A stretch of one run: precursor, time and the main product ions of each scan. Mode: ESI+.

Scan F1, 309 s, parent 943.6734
#ProductMz | rel. int.
143.1152 | 174
249.1216 | 163
281.1142 | 219
290.1574 | 230
401.2958 | 202
418.9891 | 208
428.2773 | 264
472.3394 | 180
488.2932 | 152
494.3240 | 999
494.3824 | 196
495.3201 | 225
495.3699 | 264
496.3152 | 152
497.3301 | 157
510.3143 | 241
512.3218 | 241
528.3046 | 191
545.3275 | 281
547.2630 | 208
553.3055 | 152
575.1116 | 213
622.3150 | 236
699.2319 | 129
711.5610 | 219
724.4318 | 168
725.5091 | 191
737.3314 | 152
740.9574 | 180
765.1396 | 146
773.3494 | 135
857.3845 | 180
863.3577 | 185
897.6929 | 146
938.6284 | 146
939.6777 | 202

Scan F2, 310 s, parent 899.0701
#ProductMz | rel. int.
128.1063 | 57
132.0728 | 29
143.1364 | 96
144.1373 | 29
160.1710 | 43
161.1740 | 26
176.1431 | 34
187.1656 | 76
188.1701 | 50
201.0481 | 31
202.1933 | 33
203.1308 | 28
204.1721 | 111
204.2047 | 28
205.1809 | 28
206.1903 | 93
217.1618 | 99
237.1905 | 25
245.1688 | 150
246.1988 | 82
247.1952 | 71
247.2065 | 62
249.1939 | 25
262.1989 | 27
264.2132 | 27
286.2304 | 33
302.7869 | 27
340.0659 | 26
404.3302 | 75
448.4692 | 27
450.3477 | 999
450.9471 | 28
451.3520 | 484
452.3560 | 49
478.2763 | 28
495.3433 | 27

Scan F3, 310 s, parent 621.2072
#ProductMz | rel. int.
121.1032 | 250
225.9528 | 79
246.2270 | 210
285.2982 | 289
313.1407 | 105
318.1166 | 296
319.3178 | 289
338.7420 | 164
341.3114 | 59
352.6838 | 283
403.8725 | 151
439.6977 | 250
460.2949 | 184
475.7373 | 191
488.3105 | 355
490.2967 | 184
494.3248 | 118
506.3327 | 171
507.3327 | 230
528.3412 | 230
546.3367 | 263
561.8132 | 204
563.5886 | 210
565.9682 | 72
573.3324 | 138
574.3481 | 243
575.3312 | 92
581.3632 | 250
614.9477 | 151
619.6240 | 999
619.7007 | 197

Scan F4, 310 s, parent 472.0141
#ProductMz | rel. int.
118.0347 | 584
143.1866 | 895
144.1872 | 519
158.2038 | 687
173.2164 | 506
185.1681 | 610
187.2330 | 532
188.2354 | 519
189.2182 | 986
191.1626 | 480
201.2547 | 506
206.2638 | 687
212.1946 | 467
213.1693 | 649
217.2124 | 713
217.2423 | 545
218.2709 | 597
230.2101 | 999
242.2934 | 532
245.1966 | 558
245.2847 | 701
246.2609 | 506
251.2127 | 623
259.2086 | 649
259.2426 | 701
263.2503 | 687
285.3385 | 674
305.2791 | 519
321.2908 | 960
346.0017 | 701
346.3537 | 597
404.4612 | 597
442.4374 | 545
449.1296 | 532
451.2926 | 480
451.5140 | 480

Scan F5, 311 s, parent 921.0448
#ProductMz | rel. int.
405.4652 | 22
450.5092 | 96
451.5108 | 48
472.5052 | 999
473.5090 | 431
474.5128 | 89
488.4697 | 30
506.5019 | 28
790.5545 | 25

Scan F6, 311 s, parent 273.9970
#ProductMz | rel. int.
107.0897 | 472
145.1595 | 516
146.1663 | 406
147.1838 | 999
161.1778 | 439
162.1752 | 406
169.0440 | 395
172.1960 | 571
173.1142 | 428
176.0844 | 450
176.1980 | 801
179.1091 | 680
180.1124 | 494
185.1654 | 593
187.1362 | 406
187.1974 | 483
201.1657 | 516
205.2255 | 417
208.2026 | 483
215.2567 | 428
217.1419 | 417
217.1977 | 450
218.2406 | 472
219.2209 | 450
226.1854 | 406
229.1384 | 593
229.2409 | 582
235.1842 | 450
237.1854 | 406
243.2054 | 483
243.2675 | 450
245.2652 | 406
247.2585 | 439
255.2363 | 428
259.2342 | 483
267.2516 | 582

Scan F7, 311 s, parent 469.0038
#ProductMz | rel. int.
117.1495 | 283
128.1620 | 289
143.1861 | 631
158.2064 | 486
159.1821 | 315
161.0640 | 335
161.1070 | 276
172.1646 | 256
187.2289 | 999
189.2239 | 388
196.1788 | 276
199.1559 | 329
204.2421 | 592
215.1895 | 315
216.1778 | 296
218.2700 | 638
232.2137 | 270
242.2190 | 276
245.2581 | 532
246.2815 | 322
268.2485 | 315
269.1526 | 322
280.2894 | 289
283.2242 | 289
285.2403 | 329
297.3168 | 276
303.2717 | 381
309.2892 | 427
321.2694 | 361
328.3092 | 276
399.3864 | 270
419.4389 | 315
424.4160 | 545
434.4582 | 270
436.7728 | 335
452.5162 | 315

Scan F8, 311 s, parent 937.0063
#ProductMz | rel. int.
206.2536 | 240
242.2779 | 234
246.2859 | 297
249.2411 | 251
285.2562 | 205
300.7459 | 177
339.1366 | 217
418.4242 | 234
449.9993 | 171
450.5183 | 234
451.4533 | 245
455.2771 | 377
472.5067 | 868
473.5111 | 205
474.4993 | 217
487.1202 | 257
488.4853 | 599
488.7562 | 200
489.4772 | 245
489.4991 | 177
489.5062 | 228
490.2231 | 177
490.4884 | 280
490.6596 | 223
492.1823 | 183
496.5161 | 263
497.5103 | 234
498.0078 | 188
506.5127 | 999
507.4976 | 354
508.5105 | 217
511.4578 | 205
511.4938 | 211
524.4712 | 194
524.5438 | 211
722.7596 | 188

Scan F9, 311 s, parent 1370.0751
#ProductMz | rel. int.
450.5105 | 114
467.4305 | 21
472.5058 | 999
472.5678 | 30
473.5086 | 241
474.5114 | 69
475.5058 | 21
494.4960 | 24
506.5073 | 32
937.9824 | 24
938.9872 | 32

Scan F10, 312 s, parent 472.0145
#ProductMz | rel. int.
100.8843 | 486
109.1423 | 611
120.9478 | 722
128.1111 | 583
132.1050 | 500
143.1082 | 500
143.1344 | 999
171.1004 | 666
188.1704 | 527
201.1810 | 624
202.1909 | 486
206.1860 | 638
207.1950 | 569
209.0866 | 569
216.0987 | 500
217.1593 | 500
218.1961 | 486
223.1134 | 680
237.2551 | 638
245.1592 | 555
245.1850 | 486
246.1960 | 611
252.1821 | 514
263.1511 | 555
285.1742 | 514
335.1577 | 514
386.9284 | 569
404.3206 | 541
404.3491 | 652
408.2090 | 583
428.3025 | 500
438.0510 | 569
450.3545 | 583
451.3493 | 652
460.2997 | 514
468.2690 | 555

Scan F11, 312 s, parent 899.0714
#ProductMz | rel. int.
128.1115 | 28
143.1353 | 161
144.1387 | 26
158.1529 | 44
160.1685 | 45
187.1647 | 130
188.1679 | 43
189.1566 | 33
202.1942 | 64
204.1725 | 78
205.1823 | 31
206.1902 | 151
217.1624 | 66
218.1911 | 52
245.1669 | 188
246.1973 | 121
247.2060 | 27
262.1994 | 22
404.3291 | 125
450.3494 | 999
451.3539 | 354
452.3545 | 62

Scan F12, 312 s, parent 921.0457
#ProductMz | rel. int.
143.1368 | 46
156.0381 | 29
163.1183 | 30
171.1001 | 32
172.1197 | 30
184.1481 | 36
204.1724 | 29
217.1622 | 54
242.8063 | 31
245.1757 | 31
278.3245 | 30
281.0244 | 30
300.0328 | 33
320.0442 | 32
322.0559 | 33
329.0777 | 38
371.0637 | 29
378.1722 | 36
379.8114 | 35
418.9692 | 32
435.0730 | 30
450.3431 | 78
451.1463 | 34
454.1154 | 39
472.3395 | 999
473.3411 | 259
474.3425 | 52
494.3366 | 32
506.3386 | 69
507.3248 | 35
546.1518 | 36
566.1992 | 30
636.3128 | 35
646.6432 | 32
678.2259 | 52
790.2594 | 43

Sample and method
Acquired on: maXis
Preparation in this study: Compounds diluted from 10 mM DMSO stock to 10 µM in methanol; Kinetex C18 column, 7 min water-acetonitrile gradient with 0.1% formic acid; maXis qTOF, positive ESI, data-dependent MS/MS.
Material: natural product library compound MLS001140583
Method: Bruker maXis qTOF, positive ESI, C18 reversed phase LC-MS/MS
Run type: standard
Title: NIH Natural Products Library
MassIVE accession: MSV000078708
